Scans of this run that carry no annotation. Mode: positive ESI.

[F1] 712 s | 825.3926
pk 191.084 34, pk 209.093 39, pk 213.118 32, pk 217.131 87, pk 226.119 37, pk 240.099 75, pk 241.100 35, pk 245.121 36, pk 246.135 32, pk 257.127 46, pk 292.125 33, pk 337.157 99, pk 338.144 67, pk 354.164 68, pk 355.168 113, pk 360.186 62, pk 361.191 61, pk 438.206 32, pk 465.203 189, pk 466.201 103, pk 466.222 82, pk 470.209 48, pk 470.231 33, pk 562.267 40, pk 563.246 104, pk 581.283 55, pk 599.304 37, pk 681.331 88, pk 682.316 70, pk 682.343 82, pk 693.295 40, pk 709.325 135, pk 709.351 31, pk 710.249 36, pk 710.331 672, pk 825.388 1000

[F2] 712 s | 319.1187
pk 70.068 366, pk 77.040 384, pk 84.042 200, pk 97.985 115, pk 103.051 148, pk 104.054 119, pk 108.011 121, pk 120.081 1000, pk 121.988 368, pk 121.995 161, pk 122.976 129, pk 136.012 204, pk 136.998 136, pk 138.020 719, pk 139.015 206, pk 151.016 268, pk 162.001 148, pk 166.020 113, pk 167.011 301, pk 167.072 583, pk 169.017 114, pk 176.989 116, pk 181.099 157, pk 188.040 200, pk 207.078 251, pk 233.022 178, pk 234.063 134, pk 251.067 854, pk 251.087 138, pk 255.122 186, pk 258.104 187, pk 260.032 235, pk 264.086 213, pk 265.073 142, pk 316.104 259, pk 319.120 416

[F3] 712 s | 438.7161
pk 70.067 1000, pk 84.045 208, pk 84.052 59, pk 101.073 293, pk 115.093 174, pk 120.076 36, pk 120.085 178, pk 136.075 359, pk 180.107 130, pk 181.095 44, pk 198.125 46, pk 226.127 414, pk 263.123 105, pk 263.142 447, pk 326.147 263, pk 361.180 185, pk 371.154 437, pk 389.176 512, pk 389.198 128

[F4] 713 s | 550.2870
pk 70.067 154, pk 72.082 58, pk 161.092 33, pk 171.077 43, pk 263.140 1000, pk 270.143 76, pk 362.207 73, pk 550.279 121

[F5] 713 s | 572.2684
pk 86.091 7, pk 133.103 7, pk 167.044 16, pk 185.048 17, pk 209.092 9, pk 211.073 7, pk 213.113 7, pk 227.099 7, pk 236.135 9, pk 237.110 25, pk 238.125 19, pk 245.128 17, pk 266.115 8, pk 284.116 45, pk 285.115 33, pk 324.142 8, pk 328.141 27, pk 328.163 31, pk 351.166 17, pk 359.215 12, pk 362.114 9, pk 363.162 13, pk 379.200 9, pk 381.173 102, pk 395.183 15, pk 407.181 12, pk 425.180 46, pk 425.205 104, pk 471.228 10, pk 510.194 14, pk 510.223 10, pk 528.240 130, pk 542.261 18, pk 554.264 22, pk 570.447 22, pk 572.266 1000

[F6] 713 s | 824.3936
pk 146.091 59, pk 181.097 39, pk 209.092 62, pk 217.131 103, pk 226.116 31, pk 239.115 76, pk 240.095 73, pk 245.129 97, pk 257.124 127, pk 320.121 30, pk 337.149 296, pk 354.179 177, pk 360.190 146, pk 373.188 39, pk 437.215 74, pk 439.204 65, pk 448.182 37, pk 456.230 63, pk 465.208 615, pk 470.248 40, pk 473.252 50, pk 484.223 33, pk 501.242 35, pk 562.229 31, pk 562.250 167, pk 562.281 48, pk 664.266 34, pk 664.303 55, pk 664.329 31, pk 681.325 251, pk 692.297 33, pk 709.324 1000

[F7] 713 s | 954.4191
pk 217.133 45, pk 227.107 25, pk 240.096 32, pk 245.112 142, pk 258.105 117, pk 337.149 127, pk 338.132 35, pk 342.154 29, pk 355.150 64, pk 355.170 25, pk 438.188 28, pk 438.204 32, pk 466.192 231, pk 489.236 212, pk 563.241 96, pk 682.313 291, pk 692.301 54, pk 710.310 797, pk 746.348 24, pk 954.414 1000

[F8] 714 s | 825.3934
pk 146.093 54, pk 217.134 79, pk 218.141 36, pk 226.120 96, pk 239.113 58, pk 245.126 71, pk 257.129 76, pk 258.121 33, pk 258.134 36, pk 337.154 157, pk 338.155 102, pk 354.179 84, pk 355.163 106, pk 355.186 47, pk 360.195 76, pk 373.201 31, pk 438.198 41, pk 465.196 54, pk 465.216 98, pk 466.215 229, pk 470.234 91, pk 484.222 59, pk 502.239 38, pk 562.246 49, pk 563.254 89, pk 563.283 43, pk 616.303 40, pk 665.302 32, pk 682.315 84, pk 682.338 33, pk 682.364 105, pk 693.281 33, pk 709.307 72, pk 709.333 130, pk 710.330 1000, pk 825.400 738

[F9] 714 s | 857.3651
pk 209.086 38, pk 217.128 33, pk 227.108 42, pk 240.091 32, pk 241.085 75, pk 258.110 36, pk 263.138 201, pk 342.162 31, pk 360.193 1000, pk 480.184 57, pk 498.185 170, pk 595.235 141, pk 857.365 819

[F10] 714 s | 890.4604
pk 70.068 45, pk 169.134 203, pk 181.096 38, pk 197.129 114, pk 209.093 45, pk 244.128 61, pk 282.214 52, pk 325.182 348, pk 325.202 91, pk 326.184 35, pk 341.171 41, pk 355.166 164, pk 356.153 74, pk 361.195 43, pk 373.151 60, pk 373.178 87, pk 419.241 46, pk 458.140 48, pk 470.226 36, pk 490.301 502, pk 518.266 38, pk 518.298 598, pk 535.334 117, pk 552.269 73, pk 552.293 33, pk 569.289 393, pk 569.316 80, pk 599.285 55, pk 605.240 55, pk 618.356 42, pk 641.180 43, pk 646.348 647, pk 646.385 149, pk 846.384 33, pk 872.406 83, pk 890.453 1000

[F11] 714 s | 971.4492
pk 217.139 117, pk 245.122 128, pk 337.147 83, pk 338.138 49, pk 355.164 75, pk 360.192 120, pk 397.207 42, pk 466.181 234, pk 466.198 57, pk 489.232 193, pk 563.209 38, pk 563.265 94, pk 621.268 105, pk 682.279 55, pk 682.313 173, pk 682.333 138, pk 692.278 42, pk 710.307 724, pk 936.378 49, pk 954.366 73, pk 954.421 1000

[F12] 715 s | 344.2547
pk 55.058 75, pk 70.068 55, pk 72.083 388, pk 86.097 679, pk 152.064 34, pk 175.063 43, pk 185.164 1000, pk 189.111 30, pk 213.158 306, pk 231.170 166, pk 256.101 35, pk 327.077 104

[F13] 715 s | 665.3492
pk 70.071 78, pk 72.082 50, pk 86.099 77, pk 185.165 80, pk 208.107 42, pk 209.097 43, pk 245.114 1000, pk 280.166 303, pk 309.147 34, pk 319.123 53, pk 393.250 398, pk 421.223 40, pk 596.305 96, pk 625.239 147, pk 665.341 502

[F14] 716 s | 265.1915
pk 77.036 25, pk 82.067 35, pk 103.055 29, pk 109.071 30, pk 110.094 117, pk 120.078 75, pk 135.089 78, pk 146.032 35, pk 149.107 125, pk 150.117 70, pk 151.121 715, pk 163.122 59, pk 173.058 25, pk 189.051 45, pk 207.097 22, pk 208.112 39, pk 265.188 1000

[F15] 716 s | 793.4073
pk 70.068 42, pk 198.125 37, pk 226.119 421, pk 227.108 40, pk 228.129 38, pk 244.131 91, pk 245.113 258, pk 279.130 110, pk 284.165 61, pk 355.161 31, pk 367.172 76, pk 416.202 54, pk 435.211 34, pk 438.271 32, pk 453.188 33, pk 454.234 42, pk 470.224 1000, pk 487.286 58, pk 497.254 34, pk 497.273 57, pk 498.250 89, pk 515.285 384, pk 549.306 225, pk 775.388 68, pk 793.407 793

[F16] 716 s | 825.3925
pk 182.108 35, pk 209.090 45, pk 213.119 53, pk 217.133 85, pk 226.118 77, pk 239.115 32, pk 240.096 49, pk 245.118 34, pk 257.122 75, pk 337.148 118, pk 338.139 67, pk 354.177 75, pk 355.161 136, pk 360.193 50, pk 361.200 54, pk 456.218 39, pk 465.204 168, pk 466.210 218, pk 470.225 96, pk 502.244 54, pk 562.254 38, pk 563.259 98, pk 581.290 52, pk 617.303 51, pk 665.328 57, pk 682.322 71, pk 682.346 95, pk 709.310 39, pk 709.345 50, pk 710.325 1000, pk 825.389 755

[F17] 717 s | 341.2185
pk 68.055 144, pk 69.068 72, pk 70.067 122, pk 70.071 73, pk 84.047 200, pk 86.098 964, pk 91.049 83, pk 120.085 127, pk 131.113 67, pk 134.104 135, pk 152.065 251, pk 155.117 109, pk 156.075 73, pk 157.077 36, pk 165.069 112, pk 183.118 1000, pk 183.146 118, pk 199.112 41, pk 229.032 264, pk 256.085 93

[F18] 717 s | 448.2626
pk 70.067 276, pk 71.071 98, pk 86.095 76, pk 87.101 46, pk 120.086 36, pk 185.133 37, pk 186.131 52, pk 219.111 32, pk 263.140 747, pk 264.141 1000, pk 335.180 84, pk 375.104 53

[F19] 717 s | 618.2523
pk 70.068 118, pk 84.045 59, pk 245.113 43, pk 263.139 427, pk 354.133 137, pk 360.193 1000, pk 361.181 35, pk 362.200 156, pk 362.214 147, pk 393.121 54, pk 398.147 136, pk 425.158 56, pk 520.170 62, pk 520.184 42, pk 522.200 479, pk 560.217 86, pk 618.255 67

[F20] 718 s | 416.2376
pk 70.065 208, pk 82.061 112, pk 86.095 1000, pk 91.054 118, pk 102.051 63, pk 175.071 164, pk 186.114 254, pk 261.140 501, pk 294.092 213, pk 326.117 336

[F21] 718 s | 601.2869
pk 70.067 148, pk 71.069 43, pk 166.085 47, pk 208.100 32, pk 218.131 34, pk 226.118 75, pk 241.105 32, pk 256.118 45, pk 258.120 35, pk 261.153 38, pk 263.138 328, pk 264.142 375, pk 265.145 201, pk 265.158 32, pk 327.160 35, pk 337.151 83, pk 338.148 67, pk 339.152 45, pk 341.171 49, pk 344.186 32, pk 360.190 681, pk 361.193 956, pk 362.196 1000, pk 565.335 35, pk 601.289 466

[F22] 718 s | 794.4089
pk 70.070 51, pk 147.077 74, pk 197.126 73, pk 199.124 37, pk 226.117 222, pk 227.101 52, pk 227.113 33, pk 227.129 52, pk 228.101 39, pk 244.130 448, pk 245.127 197, pk 246.112 27, pk 279.127 58, pk 280.129 44, pk 396.151 35, pk 422.246 161, pk 453.211 37, pk 454.200 74, pk 470.223 848, pk 471.226 696, pk 488.275 58, pk 498.250 78, pk 516.275 79, pk 516.301 40, pk 550.307 61, pk 599.259 85, pk 653.221 89, pk 750.287 71, pk 776.220 48, pk 794.410 1000

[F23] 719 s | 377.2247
pk 70.066 565, pk 71.073 133, pk 94.067 31, pk 119.046 34, pk 121.070 104, pk 245.090 198, pk 263.137 896, pk 264.141 1000, pk 302.117 165, pk 305.190 110, pk 349.144 236, pk 377.219 123

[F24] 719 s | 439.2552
pk 70.068 678, pk 72.084 532, pk 84.046 181, pk 86.099 435, pk 98.065 73, pk 116.074 106, pk 120.076 54, pk 132.101 213, pk 181.097 698, pk 183.147 802, pk 185.163 168, pk 185.170 151, pk 202.126 316, pk 209.099 214, pk 211.146 1000, pk 223.072 111, pk 229.151 504, pk 231.170 579, pk 245.101 77, pk 264.182 80, pk 279.169 165, pk 280.152 165, pk 280.172 248, pk 283.047 125, pk 294.031 169, pk 317.219 88, pk 324.231 355, pk 326.199 201, pk 326.217 45, pk 332.077 135, pk 339.189 136, pk 393.261 514, pk 406.093 149, pk 421.145 203, pk 421.188 101, pk 421.227 51

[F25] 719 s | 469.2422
pk 138.051 76, pk 182.988 52, pk 196.099 54, pk 225.117 239, pk 225.126 145, pk 226.128 116, pk 285.123 152, pk 319.114 92, pk 322.174 1000, pk 322.204 69, pk 339.071 47, pk 382.087 101, pk 428.099 80, pk 451.193 164, pk 454.766 55

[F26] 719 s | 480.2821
pk 70.069 94, pk 70.076 47, pk 86.097 147, pk 110.077 216, pk 120.078 41, pk 134.032 22, pk 156.078 720, pk 184.130 279, pk 212.121 54, pk 212.139 27, pk 269.154 138, pk 269.168 337, pk 288.119 32, pk 418.175 76, pk 444.222 157, pk 462.240 281, pk 480.277 1000

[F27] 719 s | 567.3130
pk 70.068 135, pk 86.098 60, pk 212.104 85, pk 215.139 1000, pk 240.099 85, pk 325.192 53, pk 328.227 36, pk 338.157 35, pk 353.172 77, pk 567.308 147

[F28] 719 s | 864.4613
pk 147.075 44, pk 186.084 83, pk 209.086 70, pk 244.118 304, pk 245.124 295, pk 254.142 155, pk 283.129 102, pk 322.147 44, pk 367.181 70, pk 373.169 71, pk 394.156 85, pk 394.190 97, pk 395.159 73, pk 395.174 432, pk 479.257 240, pk 480.269 227, pk 507.232 41, pk 507.260 288, pk 508.242 178, pk 508.260 467, pk 525.274 84, pk 620.333 485, pk 620.358 61, pk 621.260 334, pk 621.328 1000, pk 621.358 514, pk 676.257 95, pk 717.327 98, pk 846.270 106, pk 864.472 269

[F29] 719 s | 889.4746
pk 86.096 38, pk 198.121 46, pk 226.120 283, pk 227.093 149, pk 243.150 64, pk 244.128 167, pk 257.116 106, pk 280.148 41, pk 308.163 58, pk 337.159 121, pk 340.158 61, pk 354.178 922, pk 393.260 188, pk 421.234 84, pk 421.257 34, pk 451.224 70, pk 452.207 70, pk 452.231 44, pk 469.240 781, pk 535.313 257, pk 551.306 58, pk 582.322 228, pk 646.343 199, pk 646.385 84, pk 663.375 95, pk 774.397 685, pk 774.429 401, pk 862.347 97, pk 871.261 73, pk 889.470 1000

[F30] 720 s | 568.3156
pk 70.067 245, pk 72.083 39, pk 112.091 41, pk 116.068 58, pk 120.080 163, pk 169.131 40, pk 170.113 40, pk 181.088 31, pk 187.110 79, pk 198.112 43, pk 213.122 1000, pk 215.135 308, pk 216.138 163, pk 217.133 73, pk 217.147 34, pk 226.129 46, pk 245.125 324, pk 269.143 50, pk 326.221 83, pk 354.207 108, pk 360.178 152, pk 360.192 499, pk 404.157 62, pk 425.223 118, pk 425.285 142, pk 453.199 65, pk 453.230 33, pk 522.295 35, pk 524.190 70

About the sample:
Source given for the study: vinegar
Instrument: Agilent 5977B,  TripleTOF5600
Material: commercial vinegar
Dataset: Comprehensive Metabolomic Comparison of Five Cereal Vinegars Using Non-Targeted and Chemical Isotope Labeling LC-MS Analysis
